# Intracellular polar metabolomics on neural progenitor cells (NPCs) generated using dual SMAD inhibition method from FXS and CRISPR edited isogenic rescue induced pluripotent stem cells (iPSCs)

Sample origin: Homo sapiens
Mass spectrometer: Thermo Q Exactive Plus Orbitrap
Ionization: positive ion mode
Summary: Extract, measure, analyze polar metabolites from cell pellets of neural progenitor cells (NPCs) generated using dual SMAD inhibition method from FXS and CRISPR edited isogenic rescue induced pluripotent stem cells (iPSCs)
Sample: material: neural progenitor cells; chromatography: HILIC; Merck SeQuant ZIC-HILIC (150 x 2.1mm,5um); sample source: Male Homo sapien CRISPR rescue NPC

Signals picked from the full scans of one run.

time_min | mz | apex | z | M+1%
1.97 | 387.192 | 9.2e5 | 1 | 19
1.97 | 356.279 | 8.5e5 | 1 | 25
1.99 | 121.065 | 1.1e6 | - | -
1.99 | 415.211 | 8.5e5 | 1 | 28
2.02 | 387.180 | 1.7e7 | 1 | 25
2.02 | 404.206 | 5.7e6 | 1 | 23
2.02 | 432.238 | 2.9e6 | 1 | 31
2.02 | 105.070 | 2.9e6 | 1 | 8
2.02 | 267.123 | 1.5e6 | 1 | 15
2.02 | 243.183 | 9.4e5 | 2 | 31
2.04 | 87.044 | 5.8e6 | - | -
2.04 | 283.117 | 9.0e5 | - | -
2.04 | 254.160 | 8.5e5 | - | -
2.07 | 735.572 | 3.0e6 | 1 | 24
2.07 | 177.112 | 2.2e6 | - | -
2.07 | 328.233 | 1.0e6 | - | -
2.09 | 240.180 | 2.6e8 | 1 | 11
2.09 | 284.206 | 7.8e7 | 1 | 13
2.09 | 223.154 | 7.2e7 | 1 | 11
2.09 | 103.076 | 2.1e7 | 1 | 6
2.09 | 147.101 | 8.8e6 | 1 | 7
2.09 | 267.180 | 5.5e6 | 1 | 14
2.09 | 268.212 | 2.5e6 | - | -
2.09 | 191.128 | 1.3e6 | - | -
2.09 | 193.143 | 1.1e6 | - | -
2.09 | 133.086 | 1.1e6 | - | -
2.09 | 597.364 | 1.0e6 | - | -
2.11 | 509.312 | 6.6e6 | 2 | 58
2.11 | 703.574 | 6.1e6 | 1 | 49
2.11 | 531.325 | 5.0e6 | 2 | 51
2.11 | 553.338 | 2.5e6 | 2 | 82
2.11 | 423.275 | 2.1e6 | 2 | 49
2.11 | 445.288 | 1.8e6 | 2 | 54
2.11 | 467.301 | 1.7e6 | 2 | 55
2.11 | 575.351 | 1.4e6 | 2 | 73
2.11 | 241.178 | 9.7e5 | - | -
2.11 | 511.327 | 9.5e5 | 2 | 45
2.14 | 443.272 | 1.1e7 | 2 | 35
2.14 | 465.285 | 1.0e7 | 2 | 46
2.14 | 487.298 | 8.8e6 | 2 | 49
2.14 | 421.259 | 7.6e6 | 2 | 43
2.14 | 401.262 | 2.0e6 | 2 | 38
2.14 | 956.562 | 1.9e6 | 1 | 50
2.14 | 522.355 | 1.5e6 | 1 | 28
2.14 | 412.745 | 1.3e6 | 2 | 37
2.14 | 489.314 | 1.1e6 | 2 | 48
2.14 | 507.310 | 9.5e5 | - | -
2.14 | 434.759 | 9.0e5 | 2 | 55
2.16 | 780.458 | 5.6e6 | 1 | 43
2.16 | 824.484 | 5.2e6 | 1 | 44
2.16 | 868.510 | 4.6e6 | 1 | 44
2.16 | 399.246 | 4.1e6 | 2 | 38
2.16 | 615.713 | 3.6e6 | 3 | 83
2.16 | 692.406 | 3.3e6 | 1 | 42
2.16 | 912.536 | 3.1e6 | 1 | 48
2.16 | 630.723 | 2.2e6 | 3 | 63
2.16 | 377.233 | 1.1e6 | 2 | 33
2.16 | 608.385 | 1.0e6 | 1 | 39
2.16 | 82.105 | 1.0e6 | - | -
2.16 | 536.995 | 9.4e5 | - | -
2.16 | 379.248 | 8.5e5 | - | -
2.18 | 760.460 | 3.1e7 | 2 | 72
2.18 | 804.486 | 1.6e7 | 2 | 92
2.18 | 826.499 | 1.1e7 | 2 | 82
2.18 | 542.336 | 9.1e6 | 3 | 86
2.18 | 571.687 | 8.9e6 | 3 | 89
2.18 | 586.362 | 8.0e6 | 3 | 72
2.18 | 848.513 | 7.5e6 | 2 | 94
2.18 | 736.432 | 5.6e6 | 1 | 35
2.18 | 870.525 | 5.4e6 | 2 | 75
2.18 | 601.037 | 5.1e6 | 3 | 89
2.18 | 892.539 | 3.0e6 | 2 | 85
2.18 | 652.409 | 1.8e6 | 1 | 31
2.18 | 645.063 | 1.7e6 | 3 | 75
2.18 | 84.495 | 1.5e6 | - | -
2.18 | 79.659 | 1.5e6 | - | -
2.18 | 390.732 | 1.1e6 | 2 | 27
2.18 | 513.988 | 1.0e6 | - | -
2.18 | 936.565 | 1.0e6 | 2 | 103
2.21 | 716.434 | 4.1e7 | 2 | 73
2.21 | 738.447 | 3.5e7 | 2 | 77
2.21 | 782.473 | 2.4e7 | 2 | 76
2.21 | 557.011 | 9.3e6 | 3 | 95
2.21 | 512.985 | 6.3e6 | 3 | 72
2.21 | 528.329 | 3.3e6 | - | -
2.21 | 77.158 | 2.3e6 | - | -
2.21 | 648.379 | 2.1e6 | 1 | 35
2.21 | 79.603 | 2.1e6 | - | -
2.21 | 914.551 | 2.0e6 | 2 | 73
2.21 | 82.049 | 1.8e6 | - | -
2.21 | 496.339 | 1.4e6 | 1 | 25
2.21 | 498.978 | 1.3e6 | - | -
2.21 | 86.941 | 1.1e6 | - | -
2.21 | 619.868 | 1.1e6 | - | -
2.21 | 575.842 | 1.0e6 | 2 | 42
2.23 | 641.882 | 1.4e6 | - | -
2.23 | 253.164 | 1.1e6 | - | -
2.23 | 604.353 | 1.0e6 | 1 | 35
2.23 | 270.191 | 9.6e5 | - | -
2.26 | 694.421 | 4.3e7 | 2 | 72
2.26 | 74.712 | 2.2e6 | - | -
2.26 | 77.213 | 1.5e6 | - | -
2.26 | 74.767 | 1.5e6 | - | -
2.26 | 528.664 | 1.3e6 | - | -
2.26 | 663.895 | 1.1e6 | 2 | 63
2.26 | 660.074 | 9.4e5 | - | -
2.26 | 915.555 | 9.1e5 | - | -
2.26 | 564.359 | 8.5e5 | - | -
2.26 | 806.492 | 8.3e5 | - | -
2.28 | 672.408 | 4.2e7 | 2 | 71
2.28 | 650.395 | 4.1e7 | 2 | 60
2.28 | 628.382 | 3.6e7 | 2 | 60
2.28 | 606.369 | 2.9e7 | 2 | 59
2.28 | 584.356 | 2.3e7 | 2 | 55
2.28 | 209.138 | 1.3e7 | 1 | 9
2.28 | 527.661 | 8.1e6 | 3 | 83
2.28 | 498.310 | 3.6e6 | 3 | 71
2.28 | 72.266 | 2.1e6 | - | -
2.28 | 226.165 | 1.6e6 | - | -
2.28 | 597.856 | 1.2e6 | - | -
2.28 | 521.985 | 9.8e5 | - | -
2.28 | 432.280 | 9.3e5 | - | -
2.28 | 620.370 | 8.4e5 | - | -
2.30 | 562.343 | 1.6e7 | 2 | 54
2.30 | 540.330 | 1.0e7 | 2 | 54
2.30 | 518.317 | 6.0e6 | 2 | 50
2.30 | 496.304 | 3.4e6 | 2 | 52
2.30 | 483.634 | 1.8e6 | 3 | 74
2.30 | 474.291 | 1.7e6 | 2 | 43
2.30 | 553.829 | 1.3e6 | 2 | 52
2.30 | 531.816 | 1.3e6 | 2 | 39
2.37 | 165.112 | 7.7e6 | 1 | 8
2.37 | 731.605 | 1.0e6 | - | -
2.37 | 813.683 | 1.0e6 | - | -
2.37 | 182.139 | 8.3e5 | - | -
2.42 | 239.149 | 1.2e6 | - | -
2.42 | 302.196 | 9.0e5 | - | -
2.49 | 90.092 | 1.4e6 | - | -
2.49 | 195.123 | 1.2e6 | 1 | 10
2.56 | 360.362 | 2.1e7 | 1 | 27
2.56 | 114.092 | 1.2e7 | 1 | 7
2.56 | 118.086 | 9.0e6 | - | -
2.61 | 105.103 | 2.3e6 | - | -
2.64 | 90.092 | 2.8e6 | - | -
2.64 | 104.071 | 1.6e6 | - | -
2.64 | 145.133 | 9.2e5 | - | -
2.66 | 125.071 | 2.0e6 | - | -
2.66 | 113.108 | 1.3e6 | - | -
2.68 | 122.081 | 8.9e6 | - | -
2.68 | 88.076 | 4.2e6 | - | -
2.68 | 124.087 | 2.4e6 | - | -
2.71 | 104.107 | 3.5e6 | - | -
2.75 | 332.331 | 1.2e8 | 1 | 25
2.87 | 88.076 | 4.3e6 | - | -
2.95 | 88.076 | 4.1e6 | - | -
2.97 | 304.299 | 5.2e7 | 1 | 22
2.97 | 298.096 | 8.8e5 | 1 | 10
3.09 | 202.180 | 9.2e5 | 1 | 14
3.16 | 88.076 | 4.2e6 | - | -
3.21 | 123.055 | 1.3e7 | 1 | 7
3.26 | 104.071 | 1.5e6 | - | -
3.35 | 104.071 | 1.5e6 | - | -
3.40 | 122.081 | 9.3e6 | - | -
3.47 | 178.122 | 3.2e7 | 1 | 12
3.47 | 246.170 | 1.9e6 | 1 | 13
3.59 | 127.123 | 2.6e6 | 1 | 10
3.59 | 104.071 | 1.5e6 | - | -
3.59 | 176.092 | 8.7e5 | - | -
3.62 | 88.076 | 4.6e6 | - | -
3.64 | 121.040 | 8.8e5 | - | -
3.66 | 344.227 | 9.9e5 | 1 | 17
3.66 | 388.253 | 8.5e5 | - | -
3.74 | 170.081 | 3.7e7 | 1 | 9
3.74 | 271.074 | 6.0e6 | 1 | 12
3.74 | 152.071 | 5.8e6 | 1 | 8
3.74 | 88.076 | 4.7e6 | - | -
3.74 | 134.060 | 1.1e6 | 1 | 9
3.76 | 239.149 | 1.2e6 | - | -
3.85 | 150.055 | 1.1e6 | - | -
3.85 | 168.065 | 1.0e6 | 1 | 10
3.93 | 74.097 | 2.1e6 | - | -
3.95 | 232.154 | 1.8e7 | 1 | 13
4.05 | 168.069 | 2.8e6 | - | -
4.05 | 206.025 | 1.1e6 | - | -
4.14 | 126.055 | 1.3e6 | - | -
4.19 | 74.097 | 2.5e6 | - | -
4.24 | 105.102 | 3.3e6 | - | -
4.26 | 88.076 | 4.7e6 | - | -
4.29 | 134.027 | 1.9e6 | 1 | 5
4.29 | 88.022 | 9.1e5 | - | -
4.38 | 144.982 | 4.0e6 | - | -
4.38 | 125.071 | 2.6e6 | - | -
4.38 | 146.980 | 1.9e6 | - | -
4.38 | 90.055 | 1.4e6 | - | -
4.38 | 276.195 | 1.2e6 | 1 | 15
4.38 | 123.040 | 1.1e6 | - | -
4.38 | 72.081 | 1.0e6 | 1 | 8
4.38 | 100.112 | 8.6e5 | - | -
4.43 | 126.055 | 1.4e6 | - | -
4.43 | 258.074 | 1.1e6 | 1 | 13
4.43 | 220.109 | 1.1e6 | - | -
4.45 | 242.100 | 1.8e7 | 1 | 10
4.45 | 184.097 | 2.7e6 | 1 | 9
4.48 | 220.118 | 1.7e8 | 1 | 10
4.48 | 136.062 | 1.7e7 | 1 | 5
4.48 | 118.086 | 1.5e7 | - | -
4.48 | 202.107 | 9.9e6 | 1 | 10
4.48 | 90.055 | 1.7e6 | - | -
4.48 | 140.118 | 9.5e5 | - | -
4.50 | 245.095 | 9.4e5 | 1 | 15
4.52 | 114.066 | 1.2e6 | - | -
4.60 | 88.076 | 4.7e6 | - | -
4.60 | 74.097 | 3.3e6 | - | -
4.60 | 137.046 | 3.3e6 | 1 | 5
4.64 | 104.107 | 8.4e6 | - | -
4.64 | 114.066 | 2.1e6 | 1 | 5
4.64 | 115.087 | 9.0e5 | - | -
4.74 | 74.097 | 3.3e6 | - | -
4.74 | 218.139 | 2.4e6 | 1 | 12
4.74 | 113.108 | 2.2e6 | - | -
4.79 | 104.071 | 1.5e6 | - | -
4.83 | 120.081 | 2.2e7 | 1 | 9
4.83 | 166.086 | 2.1e7 | 1 | 11
4.83 | 103.054 | 1.5e6 | 1 | 8
4.83 | 234.077 | 1.4e6 | - | -
4.90 | 88.076 | 8.1e6 | 1 | 5
4.90 | 140.118 | 9.8e5 | - | -
4.98 | 88.076 | 7.7e6 | 1 | 5
5.05 | 124.087 | 3.3e6 | - | -
5.05 | 126.055 | 1.3e6 | - | -
5.05 | 123.040 | 9.8e5 | - | -
5.12 | 112.051 | 1.0e7 | 1 | 5
5.12 | 125.071 | 2.3e6 | - | -
5.17 | 126.055 | 1.5e6 | - | -
5.17 | 123.040 | 1.0e6 | 1 | 14
5.22 | 72.081 | 1.5e6 | - | -
5.22 | 140.118 | 1.1e6 | - | -
5.24 | 122.081 | 8.6e6 | - | -
5.24 | 105.102 | 5.0e6 | 1 | 5
5.26 | 86.097 | 7.7e6 | - | -
5.26 | 104.118 | 1.2e6 | - | -
5.29 | 74.097 | 4.8e6 | 1 | 5
5.29 | 113.107 | 2.6e6 | - | -
5.31 | 95.061 | 9.4e5 | 1 | 9
5.33 | 132.102 | 1.8e7 | 1 | 7
5.33 | 194.102 | 1.9e6 | 1 | 8
5.33 | 140.118 | 1.1e6 | - | -
5.33 | 156.042 | 9.9e5 | - | -
5.36 | 118.086 | 1.9e7 | - | -
5.36 | 90.092 | 1.2e6 | - | -
5.38 | 250.051 | 1.7e6 | 1 | 10
5.41 | 342.217 | 1.1e6 | 1 | 13
5.41 | 327.206 | 8.7e5 | - | -
5.45 | 198.087 | 2.0e7 | 1 | 8
5.45 | 110.071 | 1.4e6 | - | -
5.48 | 219.097 | 1.0e6 | - | -
5.48 | 162.076 | 8.8e5 | - | -
5.52 | 204.123 | 2.7e7 | 1 | 11
5.52 | 238.989 | 9.0e5 | - | -
5.52 | 239.066 | 8.7e5 | - | -
5.55 | 86.097 | 4.5e6 | - | -
5.55 | 716.305 | 3.1e6 | - | -
5.57 | 239.118 | 8.1e6 | - | -
5.57 | 717.299 | 1.7e6 | 1 | 28
5.57 | 477.240 | 1.4e6 | - | -
5.57 | 174.149 | 1.1e6 | - | -
5.57 | 954.404 | 1.0e6 | 1 | 59
5.57 | 239.226 | 1.0e6 | - | -
5.59 | 240.104 | 6.6e6 | - | -
5.59 | 516.163 | 9.8e5 | - | -
5.62 | 239.106 | 1.1e9 | 1 | 8
5.62 | 477.204 | 2.2e8 | 1 | 19
5.62 | 715.302 | 9.8e6 | - | -
5.62 | 131.118 | 1.8e6 | - | -
5.62 | 99.091 | 9.4e5 | - | -
5.62 | 152.037 | 9.3e5 | - | -
5.64 | 132.102 | 1.2e7 | - | -
5.64 | 86.097 | 7.8e6 | - | -
5.64 | 284.163 | 6.8e6 | - | -
5.64 | 88.076 | 2.4e6 | - | -
5.64 | 370.200 | 2.3e6 | 1 | 16
5.64 | 953.400 | 2.1e6 | - | -
5.71 | 450.193 | 1.9e6 | - | -
5.74 | 118.086 | 4.5e7 | 1 | 5
5.74 | 277.061 | 1.5e7 | 1 | 8
5.74 | 515.160 | 4.6e6 | - | -
5.74 | 74.097 | 4.3e6 | - | -
5.74 | 737.284 | 4.0e6 | - | -
5.74 | 127.123 | 1.9e6 | - | -
5.74 | 168.069 | 1.8e6 | - | -
5.74 | 975.382 | 1.2e6 | - | -
5.74 | 753.256 | 8.9e5 | 1 | 46
5.76 | 133.032 | 2.6e6 | - | -
5.78 | 150.058 | 6.3e6 | 1 | 7
5.81 | 499.186 | 5.1e6 | 1 | 20
5.81 | 343.200 | 5.1e6 | 1 | 13
5.81 | 360.179 | 3.6e6 | 1 | 13
5.81 | 738.288 | 1.4e6 | - | -
5.81 | 130.159 | 1.2e6 | - | -
5.81 | 205.097 | 1.2e6 | 1 | 15
5.81 | 327.206 | 9.5e5 | 1 | 18
5.83 | 342.216 | 1.5e6 | - | -
5.85 | 188.070 | 1.7e6 | 1 | 14
5.85 | 140.118 | 1.1e6 | - | -
5.88 | 261.087 | 7.2e6 | 1 | 10
5.88 | 203.139 | 2.0e6 | 1 | 11
5.90 | 88.076 | 6.3e6 | - | -
5.90 | 113.107 | 2.5e6 | - | -
5.90 | 130.159 | 1.3e6 | - | -
5.92 | 139.050 | 1.5e6 | - | -
5.92 | 126.055 | 1.2e6 | - | -
5.97 | 147.113 | 1.6e6 | - | -
6.00 | 139.050 | 1.7e6 | 1 | 7
6.02 | 88.076 | 6.6e6 | - | -
6.04 | 112.051 | 1.6e6 | 1 | 4
6.07 | 113.108 | 3.0e6 | - | -
6.07 | 131.118 | 2.1e6 | - | -
6.07 | 126.055 | 1.5e6 | - | -
6.09 | 104.107 | 5.2e6 | - | -
6.09 | 95.061 | 1.0e6 | - | -
6.16 | 88.076 | 7.4e6 | - | -
6.16 | 74.097 | 5.9e6 | - | -
6.16 | 140.118 | 1.3e6 | - | -
6.16 | 87.092 | 1.0e6 | - | -
6.21 | 123.055 | 4.0e6 | - | -
6.21 | 282.119 | 9.7e5 | 1 | 15
6.24 | 126.103 | 9.2e5 | - | -
6.28 | 104.118 | 1.7e6 | - | -
6.28 | 126.055 | 1.5e6 | 1 | 8
6.28 | 90.092 | 1.4e6 | - | -
6.28 | 115.087 | 1.0e6 | - | -
6.31 | 138.102 | 2.4e6 | - | -
6.31 | 123.040 | 1.6e6 | - | -
6.31 | 111.092 | 9.2e5 | - | -
6.33 | 129.102 | 1.2e6 | - | -
6.33 | 81.045 | 9.0e5 | 1 | 7
6.36 | 127.050 | 3.4e6 | 1 | 6
6.36 | 140.118 | 1.6e6 | - | -
6.36 | 115.123 | 9.4e5 | - | -
6.38 | 189.123 | 2.3e7 | 1 | 9
6.38 | 144.982 | 1.0e6 | - | -
6.40 | 130.159 | 9.5e5 | - | -
6.43 | 166.072 | 1.1e6 | 1 | 6
6.50 | 72.081 | 8.2e6 | 1 | 5
6.50 | 88.076 | 8.0e6 | - | -
6.50 | 74.097 | 6.0e6 | - | -
6.50 | 129.102 | 1.3e6 | - | -
6.50 | 115.087 | 1.3e6 | - | -
6.50 | 90.092 | 1.2e6 | - | -
6.50 | 126.103 | 1.2e6 | - | -
6.50 | 127.087 | 1.1e6 | - | -
6.50 | 141.102 | 1.0e6 | - | -
6.52 | 122.081 | 8.7e6 | - | -
6.52 | 113.108 | 3.1e6 | - | -
6.52 | 140.118 | 1.7e6 | - | -
6.52 | 87.092 | 1.3e6 | - | -
6.52 | 130.159 | 9.9e5 | - | -
6.64 | 117.074 | 1.1e7 | 1 | 3
6.67 | 70.066 | 1.5e7 | 1 | 8
6.67 | 116.075 | 1.8e6 | - | -
6.67 | 90.092 | 1.7e6 | - | -
6.69 | 70.066 | 1.7e7 | 1 | 7
6.69 | 138.103 | 3.6e6 | - | -
6.69 | 156.042 | 1.3e6 | - | -
6.69 | 87.092 | 1.3e6 | - | -
6.69 | 129.102 | 1.2e6 | - | -
6.69 | 117.068 | 1.0e6 | - | -
6.71 | 116.071 | 2.6e8 | 1 | 6
6.71 | 250.051 | 2.6e6 | 1 | 8
6.74 | 70.066 | 1.6e7 | 1 | 7
6.74 | 90.092 | 3.2e6 | 1 | 3
6.74 | 234.077 | 2.0e6 | 1 | 8
6.76 | 123.040 | 1.6e6 | - | -
6.76 | 116.067 | 1.6e6 | - | -
6.78 | 165.055 | 2.6e6 | 1 | 9
6.78 | 87.092 | 1.5e6 | 1 | 6
6.78 | 117.068 | 8.4e5 | - | -
6.81 | 182.081 | 7.8e6 | 1 | 10
6.81 | 122.081 | 7.7e6 | - | -
6.81 | 136.076 | 2.5e6 | 1 | 10
6.81 | 104.119 | 2.5e6 | - | -
6.81 | 123.044 | 9.8e5 | 1 | 7
6.83 | 95.061 | 1.0e6 | - | -
6.86 | 74.097 | 5.7e6 | - | -
6.86 | 138.103 | 3.9e6 | 1 | 8
6.86 | 113.108 | 3.5e6 | 1 | 7
6.86 | 118.123 | 1.8e6 | - | -
6.86 | 126.103 | 9.9e5 | - | -
6.93 | 90.092 | 1.2e6 | - | -
6.95 | 129.102 | 1.4e6 | - | -
6.97 | 140.118 | 1.6e6 | - | -
6.97 | 130.159 | 1.2e6 | - | -
6.97 | 147.113 | 1.2e6 | - | -
6.97 | 144.982 | 1.1e6 | - | -
7.00 | 123.040 | 2.1e6 | - | -
7.02 | 95.061 | 8.7e5 | - | -
7.05 | 138.102 | 2.7e6 | - | -
7.05 | 129.102 | 1.3e6 | 1 | 8
7.07 | 146.117 | 9.2e7 | 1 | 0
7.07 | 88.076 | 9.0e6 | - | -
